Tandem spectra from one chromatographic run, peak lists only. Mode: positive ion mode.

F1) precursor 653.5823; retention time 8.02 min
M/Z | 59.0611 | 322.3140 | 337.2824 | 338.2474 | 339.2797 | 353.2627 | 354.2622 | 355.2857 | 356.2898 | 379.2868 | 380.2804 | 380.3128 | 408.3203 | 410.3211 | 435.3911 | 469.4111 | 520.4477 | 576.4980 | 603.5409 | 635.6697 | 653.5919
Abund | 34 | 9 | 12 | 10 | 20 | 2 | 12 | 45 | 9 | 15 | 8 | 5 | 4 | 10 | 8 | 3 | 12 | 9 | 25 | 13 | 100

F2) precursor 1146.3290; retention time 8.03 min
M/Z | 221.0840 | 223.0619 | 266.9984 | 281.0506 | 295.1043 | 297.0831 | 341.0172 | 355.0696 | 371.1009 | 415.0376 | 429.0886 | 445.1194 | 503.1082 | 519.1404 | 577.1258 | 651.1423 | 741.1905 | 1095.2600 | 1111.2917 | 1146.3263
Abund | 1 | 1 | 1 | 4 | 1 | 1 | 4 | 16 | 14 | 1 | 13 | 11 | 5 | 2 | 1 | 1 | 1 | 1 | 15 | 100

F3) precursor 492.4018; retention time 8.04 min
M/Z | 60.0822 | 102.1283 | 149.0242 | 167.0512 | 251.0454 | 307.1028 | 363.1697 | 391.2878 | 419.2365 | 457.3329 | 475.3005
Abund | 6 | 100 | 13 | 3 | 7 | 13 | 48 | 6 | 29 | 3 | 61

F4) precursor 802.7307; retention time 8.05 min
M/Z | 124.9997 | 184.0731 | 185.0758 | 784.6786 | 800.1179
Abund | 4 | 100 | 28 | 12 | 7

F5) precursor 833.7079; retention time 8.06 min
M/Z | 184.0723 | 650.5155 | 650.5847 | 774.5071 | 774.5774 | 774.6262 | 833.6984
Abund | 14 | 1 | 2 | 2 | 3 | 1 | 100

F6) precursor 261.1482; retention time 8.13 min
M/Z | 54.9905 | 98.9759 | 99.9818 | 131.0933 | 140.0051 | 141.0075 | 141.0413 | 159.0020 | 159.0275 | 160.0529 | 201.0249 | 201.0675 | 202.1291 | 217.1026 | 225.1398 | 242.9961
Abund | 9 | 100 | 29 | 10 | 38 | 27 | 16 | 11 | 33 | 15 | 9 | 6 | 9 | 13 | 9 | 5

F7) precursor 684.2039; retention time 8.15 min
M/Z | 147.0669 | 207.0305 | 221.0875 | 266.9925 | 267.0166 | 281.0483 | 295.1085 | 324.9831 | 341.0182 | 355.0691 | 400.9784 | 429.0887 | 475.0136 | 489.0605 | 650.6916 | 684.2025
Abund | 1 | 3 | 5 | 1 | 2 | 4 | 2 | 1 | 22 | 12 | 1 | 31 | 2 | 1 | 1 | 100

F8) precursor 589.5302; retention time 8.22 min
M/Z | 59.0632 | 221.1127 | 587.5828
Abund | 95 | 100 | 20

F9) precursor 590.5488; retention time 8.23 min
M/Z | 59.0635 | 200.2448 | 221.1113 | 224.2382 | 236.2368 | 250.2522 | 254.2504 | 254.2665 | 264.2690 | 268.2657 | 282.2848 | 326.3505 | 560.5767 | 572.5770
Abund | 8 | 4 | 5 | 4 | 66 | 100 | 5 | 4 | 36 | 16 | 6 | 8 | 13 | 55

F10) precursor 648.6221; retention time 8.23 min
M/Z | 252.2679 | 252.2812 | 264.2673 | 266.2888 | 280.2735 | 284.3043 | 630.5497 | 630.6161 | 631.5981 | 646.5807
Abund | 6 | 3 | 18 | 3 | 3 | 3 | 12 | 100 | 5 | 5

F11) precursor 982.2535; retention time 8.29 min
M/Z | 223.0633 | 267.0004 | 281.0522 | 297.0851 | 341.0193 | 355.0706 | 371.1010 | 415.0341 | 429.0872 | 445.1200 | 503.1080 | 519.1434 | 982.2534
Abund | 1 | 2 | 3 | 1 | 5 | 12 | 14 | 1 | 6 | 10 | 1 | 2 | 100

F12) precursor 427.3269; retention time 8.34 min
M/Z | 57.0733 | 104.1069 | 111.1126 | 118.9193 | 162.9470 | 184.0747 | 185.1162 | 203.1273 | 222.0205 | 222.0341 | 264.2719 | 269.2175 | 295.2028 | 388.8047 | 409.3426 | 410.2964 | 418.3235 | 427.3257
Abund | 1 | 1 | 1 | 1 | 11 | 1 | 6 | 1 | 2 | 2 | 8 | 2 | 1 | 1 | 1 | 3 | 21 | 100

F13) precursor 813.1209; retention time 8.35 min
M/Z | 184.0721 | 264.2668 | 265.2700 | 282.2798 | 614.6237 | 615.6246 | 632.6334 | 633.6344 | 650.6449 | 651.6457 | 794.6830 | 795.6875
Abund | 24 | 47 | 7 | 4 | 15 | 10 | 47 | 33 | 5 | 6 | 100 | 100

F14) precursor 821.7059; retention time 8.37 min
M/Z | 608.6207 | 632.6270 | 638.5743 | 638.6415 | 762.5394 | 762.6362 | 821.7051
Abund | 1 | 1 | 1 | 7 | 1 | 19 | 100

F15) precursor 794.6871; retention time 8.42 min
M/Z | 184.0717 | 252.2656 | 264.2676 | 282.2754 | 444.3329 | 494.3830 | 495.3782 | 495.4112 | 503.4002 | 503.4319 | 521.3836 | 577.5218 | 602.6345 | 605.5300 | 605.5622 | 611.4952 | 611.5947 | 614.6185 | 616.6404 | 632.6169 | 632.6396 | 699.2666 | 735.5072 | 735.5330 | 735.6074 | 759.6502 | 792.0193 | 794.6806
Abund | 9 | 1 | 12 | 1 | 1 | 1 | 2 | 1 | 1 | 1 | 1 | 2 | 3 | 1 | 1 | 1 | 1 | 7 | 2 | 1 | 2 | 1 | 1 | 2 | 1 | 2 | 2 | 100

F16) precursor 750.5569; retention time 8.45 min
M/Z | 88.1136 | 102.1266 | 103.0882 | 103.1369 | 264.2786 | 282.2787 | 310.3092 | 369.3586 | 431.3375 | 477.3528 | 523.4730 | 631.6184 | 649.6443 | 651.6209 | 708.4404 | 715.5850 | 715.6983 | 732.6880 | 733.5588 | 750.5568
Abund | 9 | 5 | 2 | 1 | 1 | 12 | 1 | 3 | 5 | 1 | 4 | 3 | 3 | 1 | 1 | 3 | 3 | 1 | 5 | 100

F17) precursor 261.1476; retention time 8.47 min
M/Z | 98.9744 | 99.9799 | 140.0024 | 140.9600 | 141.0048 | 141.0417 | 159.0246 | 159.9996 | 160.0323 | 160.0417 | 178.1111 | 180.1115 | 201.0617 | 219.1563 | 243.1780 | 244.1298
Abund | 100 | 50 | 25 | 7 | 24 | 14 | 8 | 34 | 6 | 11 | 19 | 6 | 13 | 6 | 21 | 3

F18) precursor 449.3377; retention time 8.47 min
M/Z | 59.0643 | 287.2179 | 449.3391
Abund | 47 | 6 | 100

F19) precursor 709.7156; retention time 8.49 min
M/Z | 88.1125 | 250.2590 | 264.2625 | 282.3078 | 313.2832 | 574.5869 | 604.6071 | 604.6193 | 604.6313 | 622.6134 | 670.5849 | 670.6245 | 692.4749 | 692.5368 | 709.7155
Abund | 30 | 1 | 2 | 1 | 5 | 1 | 10 | 3 | 1 | 2 | 2 | 3 | 3 | 1 | 100

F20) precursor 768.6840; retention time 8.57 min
M/Z | 88.1131 | 184.0726 | 282.2825 | 309.3324 | 310.3127 | 311.3103 | 341.3237 | 361.2760 | 369.3494 | 389.2942 | 495.4149 | 579.5298 | 627.5275 | 708.5747 | 709.5162 | 750.5389 | 768.6808
Abund | 15 | 8 | 2 | 1 | 17 | 1 | 1 | 8 | 1 | 1 | 2 | 2 | 8 | 1 | 1 | 1 | 100

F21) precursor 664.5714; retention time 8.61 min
M/Z | 278.2833 | 279.2877 | 280.2919 | 295.2237 | 297.3018 | 369.3558 | 370.3536 | 495.2859 | 496.2683 | 552.3243 | 608.3833 | 608.4164 | 628.6270 | 629.5374 | 644.6323 | 646.5602 | 646.6420 | 647.5408 | 647.6547 | 664.5770
Abund | 11 | 21 | 7 | 4 | 4 | 7 | 17 | 4 | 9 | 6 | 8 | 3 | 4 | 46 | 4 | 6 | 92 | 11 | 4 | 100

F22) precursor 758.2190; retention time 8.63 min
M/Z | 147.0637 | 184.0720 | 207.0329 | 221.0830 | 267.0004 | 281.0504 | 295.1024 | 326.9649 | 341.0166 | 355.0666 | 415.0381 | 429.0876 | 503.1066 | 741.1868 | 756.1609 | 758.2188
Abund | 2 | 19 | 1 | 3 | 1 | 15 | 1 | 2 | 7 | 4 | 4 | 8 | 12 | 1 | 1 | 100

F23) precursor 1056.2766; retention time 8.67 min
M/Z | 223.0658 | 266.9997 | 281.0501 | 297.0828 | 341.0166 | 355.0696 | 371.1005 | 429.0862 | 445.1177 | 503.1062 | 519.1377 | 593.1591 | 1056.2764
Abund | 1 | 1 | 3 | 1 | 4 | 12 | 14 | 6 | 9 | 2 | 1 | 1 | 100

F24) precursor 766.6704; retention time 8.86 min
M/Z | 88.1139 | 102.1312 | 184.0703 | 467.3690 | 625.5098 | 625.5292 | 633.5735 | 684.6169 | 689.4969 | 706.4763 | 706.5001 | 707.5422 | 725.5443 | 731.6694 | 766.6683
Abund | 13 | 2 | 7 | 2 | 2 | 2 | 1 | 2 | 2 | 3 | 4 | 1 | 3 | 1 | 100

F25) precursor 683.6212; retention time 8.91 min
M/Z | 123.1160 | 229.1931 | 268.2592 | 367.3264 | 368.3261 | 368.3424 | 382.3098 | 383.3173 | 384.3165 | 385.3287 | 385.3477 | 386.3489 | 386.3824 | 409.3283 | 410.3286 | 411.3391 | 412.3458 | 438.3729 | 496.4622 | 522.4478 | 524.4903 | 524.5065 | 550.4831 | 578.5222 | 578.5589 | 663.1112 | 665.6683 | 666.5905
Abund | 8 | 9 | 10 | 29 | 9 | 16 | 12 | 62 | 59 | 15 | 70 | 100 | 9 | 41 | 63 | 22 | 9 | 29 | 22 | 14 | 10 | 14 | 21 | 56 | 18 | 16 | 58 | 16

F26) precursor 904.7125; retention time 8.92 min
M/Z | 184.0725 | 293.2125 | 577.5154 | 605.4761 | 613.4830 | 631.4914 | 869.7170 | 887.7220
Abund | 11 | 17 | 52 | 76 | 3 | 100 | 14 | 21

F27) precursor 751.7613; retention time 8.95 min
M/Z | 60.0836 | 88.1134 | 102.1295 | 222.0536 | 262.2731 | 264.2705 | 265.2728 | 361.2617 | 370.3428 | 383.2247 | 432.3499 | 568.5006 | 614.6010 | 614.6542 | 632.6158 | 632.6364 | 633.6105 | 633.6425 | 634.6244 | 634.6548 | 650.6323 | 650.6650 | 651.6374 | 652.6584 | 652.7391 | 664.6716 | 673.4996 | 751.7576
Abund | 3 | 12 | 31 | 2 | 1 | 8 | 3 | 1 | 3 | 1 | 4 | 3 | 2 | 2 | 11 | 18 | 2 | 7 | 3 | 5 | 3 | 6 | 6 | 10 | 2 | 3 | 2 | 100

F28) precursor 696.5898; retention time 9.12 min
M/Z | 147.1174 | 243.2133 | 293.2110 | 311.2214 | 369.3496 | 370.3536 | 581.5409 | 678.6685 | 679.5681 | 696.5835
Abund | 2 | 2 | 5 | 5 | 59 | 11 | 5 | 3 | 3 | 100

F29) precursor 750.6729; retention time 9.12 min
M/Z | 88.1138 | 102.1309 | 303.2300 | 361.2749 | 369.3468 | 370.3580 | 371.3378 | 387.2918 | 405.2802 | 432.3465 | 452.3850 | 469.3696 | 470.3731 | 478.3813 | 631.5261 | 649.6724 | 681.6489 | 690.5774 | 715.5767 | 715.6088 | 732.5535 | 733.5643
Abund | 100 | 5 | 8 | 21 | 19 | 7 | 4 | 9 | 7 | 19 | 7 | 21 | 9 | 5 | 19 | 8 | 11 | 6 | 6 | 9 | 12 | 9

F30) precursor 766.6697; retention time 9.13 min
M/Z | 88.1130 | 100.1143 | 102.1261 | 184.0697 | 369.3484 | 467.3810 | 486.3512 | 538.5201 | 577.5158 | 625.5240 | 667.6810 | 679.5629 | 681.6271 | 689.5022 | 731.5723 | 731.6091 | 748.6664 | 748.6841 | 748.7303 | 764.1304 | 766.6763
Abund | 10 | 2 | 4 | 9 | 2 | 2 | 2 | 3 | 4 | 2 | 2 | 7 | 34 | 2 | 2 | 3 | 3 | 3 | 5 | 3 | 100

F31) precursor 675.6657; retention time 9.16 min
M/Z | 360.3516 | 640.6277 | 675.6649
Abund | 21 | 100 | 12

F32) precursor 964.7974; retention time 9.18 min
M/Z | 599.5027 | 601.5181 | 602.5206 | 603.5254 | 627.5261 | 647.5027 | 649.5195 | 929.7539 | 964.7841
Abund | 3 | 10 | 3 | 4 | 4 | 6 | 4 | 67 | 100

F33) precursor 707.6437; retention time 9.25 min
M/Z | 147.1168 | 161.1319 | 303.2309 | 368.3346 | 369.3503 | 370.3538 | 672.5789 | 689.6082
Abund | 3 | 3 | 5 | 4 | 82 | 100 | 44 | 4

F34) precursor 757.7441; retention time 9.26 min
M/Z | 83.0845 | 100.1134 | 184.0714 | 337.2441 | 338.2469 | 360.3448 | 397.2855 | 398.2924 | 637.5476 | 697.5934 | 697.6364 | 755.1918 | 755.3520 | 757.7389
Abund | 3 | 21 | 7 | 38 | 26 | 4 | 3 | 4 | 6 | 81 | 4 | 2 | 2 | 100

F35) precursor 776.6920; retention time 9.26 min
M/Z | 88.1128 | 184.0660 | 184.0762 | 219.1345 | 432.3536 | 503.3524 | 523.4726 | 577.5042 | 577.5308 | 635.5659 | 640.5974 | 640.6241 | 658.6175 | 675.6638 | 675.6874 | 680.6149 | 759.7065 | 759.7349 | 776.6855
Abund | 11 | 1 | 1 | 1 | 1 | 2 | 2 | 4 | 6 | 1 | 1 | 14 | 1 | 5 | 2 | 2 | 2 | 1 | 100

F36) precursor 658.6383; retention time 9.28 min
M/Z | 360.3520 | 640.6279
Abund | 13 | 100

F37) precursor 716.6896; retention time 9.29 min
M/Z | 59.0625 | 88.1168 | 166.0956 | 681.6049 | 698.5965 | 716.6942
Abund | 20 | 5 | 12 | 9 | 48 | 100

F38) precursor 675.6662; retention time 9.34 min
M/Z | 360.3515 | 640.6274 | 675.6644
Abund | 14 | 100 | 12

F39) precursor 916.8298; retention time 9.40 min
M/Z | 597.4866 | 599.5048 | 601.5181 | 603.5333 | 617.5098 | 863.7502 | 881.7596 | 899.7639
Abund | 7 | 11 | 5 | 11 | 4 | 4 | 100 | 3

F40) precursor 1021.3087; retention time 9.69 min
M/Z | 59.0649 | 184.0740 | 297.0724 | 1018.0225 | 1021.2942
Abund | 6 | 1 | 2 | 6 | 100

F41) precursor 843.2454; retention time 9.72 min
M/Z | 261.2202 | 262.2231 | 263.2367 | 543.4377 | 544.4423 | 545.4559 | 546.4598 | 547.4694 | 548.4743 | 571.4711 | 572.4755 | 573.4868 | 574.4908 | 597.4874 | 598.4897 | 599.5025 | 600.5045 | 602.5228 | 807.6857 | 808.6896 | 825.6937 | 826.6957 | 841.0253
Abund | 6 | 3 | 4 | 10 | 12 | 98 | 100 | 62 | 57 | 27 | 32 | 8 | 10 | 29 | 39 | 36 | 54 | 6 | 4 | 12 | 22 | 91 | 5

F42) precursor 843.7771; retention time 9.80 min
M/Z | 261.2209 | 521.4558 | 522.4570 | 543.4404 | 544.4435 | 545.4563 | 546.4584 | 547.4707 | 548.4756 | 549.4866 | 550.4915 | 569.4535 | 570.4590 | 571.4723 | 572.4760 | 573.4866 | 574.4874 | 575.5049 | 576.5028 | 597.4880 | 598.4899 | 599.5057 | 600.5031 | 601.5172 | 602.5200 | 808.6840 | 826.6982 | 841.0273
Abund | 7 | 9 | 13 | 8 | 17 | 33 | 67 | 54 | 95 | 16 | 27 | 9 | 19 | 12 | 27 | 6 | 15 | 6 | 13 | 26 | 70 | 8 | 27 | 7 | 26 | 14 | 100 | 6

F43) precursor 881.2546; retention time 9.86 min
M/Z | 184.0746 | 197.0828 | 338.2988 | 355.0730 | 356.0692 | 372.0967 | 373.0992 | 431.0822 | 535.4875 | 560.4705 | 561.4826 | 562.4827 | 562.5142 | 575.4972 | 583.4852 | 622.4751 | 623.5015 | 680.6242 | 798.6662 | 799.6450 | 799.6832 | 823.6787 | 863.7194 | 864.6663 | 864.6945 | 864.7241 | 878.9370 | 881.2419
Abund | 18 | 14 | 11 | 10 | 11 | 20 | 21 | 18 | 14 | 36 | 67 | 30 | 20 | 12 | 29 | 12 | 29 | 13 | 10 | 33 | 26 | 100 | 18 | 21 | 27 | 41 | 29 | 57

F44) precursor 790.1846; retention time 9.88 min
M/Z | 184.0728 | 184.0935 | 491.4103 | 493.5162 | 495.4402 | 521.4578 | 551.4916 | 551.5155 | 577.5052 | 605.5494
Abund | 89 | 16 | 30 | 9 | 26 | 35 | 73 | 100 | 9 | 57

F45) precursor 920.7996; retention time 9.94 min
M/Z | 263.2375 | 287.2350 | 313.2596 | 337.2720 | 573.4866 | 574.4896 | 575.4962 | 597.4875 | 598.4931 | 599.5016 | 601.5166 | 605.5460 | 621.4910 | 623.5020 | 625.5180 | 647.4976 | 649.5148 | 885.7284 | 903.7403 | 917.8237
Abund | 4 | 6 | 4 | 13 | 26 | 5 | 14 | 31 | 4 | 95 | 26 | 5 | 15 | 100 | 40 | 8 | 18 | 8 | 93 | 5

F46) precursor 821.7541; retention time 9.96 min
M/Z | 521.4518 | 522.4570 | 523.4669 | 524.4738 | 525.4764 | 526.4827 | 546.4588 | 547.4653 | 548.4741 | 549.4836 | 550.4901 | 552.4927 | 574.4935 | 575.4969 | 576.5011 | 577.5187 | 578.5170 | 603.5333 | 604.5334 | 606.5558 | 786.6967 | 804.7066
Abund | 59 | 100 | 52 | 78 | 47 | 37 | 22 | 71 | 97 | 42 | 76 | 10 | 20 | 47 | 99 | 24 | 26 | 21 | 41 | 5 | 10 | 49

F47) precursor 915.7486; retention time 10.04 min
M/Z | 88.1132 | 602.5192 | 603.5307 | 604.5378 | 606.5552 | 615.4910 | 616.5010 | 898.7559
Abund | 8 | 4 | 49 | 100 | 3 | 3 | 5 | 29

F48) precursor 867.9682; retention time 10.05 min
M/Z | 88.1143 | 89.1153 | 116.1480 | 264.2749 | 495.4395 | 523.4645 | 523.4821 | 523.4921 | 551.5192 | 552.5004 | 562.7946 | 563.7850 | 563.8129 | 564.8065 | 565.7969 | 565.8258 | 578.5328 | 579.5117 | 579.5253 | 580.5042 | 580.5288 | 580.5535 | 587.5839 | 607.5606 | 611.8707 | 612.8939 | 850.7530 | 850.8732
Abund | 54 | 15 | 8 | 13 | 79 | 33 | 13 | 13 | 100 | 19 | 8 | 38 | 15 | 74 | 12 | 13 | 72 | 16 | 24 | 9 | 14 | 23 | 14 | 19 | 32 | 20 | 16 | 10

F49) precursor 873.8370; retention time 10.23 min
M/Z | 245.2259 | 261.2205 | 262.2243 | 263.2360 | 264.2397 | 313.2735 | 314.2769 | 337.2732 | 339.2891 | 550.4895 | 573.4854 | 574.4885 | 575.4995 | 576.5032 | 577.5164 | 578.5189 | 599.5003 | 600.5040 | 601.5182 | 602.5181 | 604.5367 | 838.7341 | 856.7430 | 870.9841
Abund | 3 | 8 | 4 | 9 | 5 | 6 | 3 | 4 | 3 | 4 | 37 | 55 | 75 | 99 | 32 | 47 | 65 | 95 | 19 | 37 | 5 | 20 | 100 | 9

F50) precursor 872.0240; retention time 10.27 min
M/Z | 243.2119 | 261.2195 | 313.2734 | 339.2890 | 549.4864 | 551.5048 | 573.4860 | 574.4928 | 575.5032 | 576.4871 | 576.5109 | 577.5186 | 598.4984 | 599.4992 | 601.5212 | 603.5350 | 604.5443 | 837.7418 | 854.7397 | 855.7463
Abund | 3 | 5 | 5 | 6 | 3 | 3 | 48 | 5 | 83 | 3 | 3 | 67 | 3 | 100 | 18 | 4 | 3 | 8 | 9 | 42

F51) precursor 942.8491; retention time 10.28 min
M/Z | 88.1131 | 601.5170 | 631.5645 | 903.7438 | 925.7912 | 942.8465
Abund | 15 | 1 | 1 | 2 | 1 | 100

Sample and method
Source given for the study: Homo sapiens
Dataset: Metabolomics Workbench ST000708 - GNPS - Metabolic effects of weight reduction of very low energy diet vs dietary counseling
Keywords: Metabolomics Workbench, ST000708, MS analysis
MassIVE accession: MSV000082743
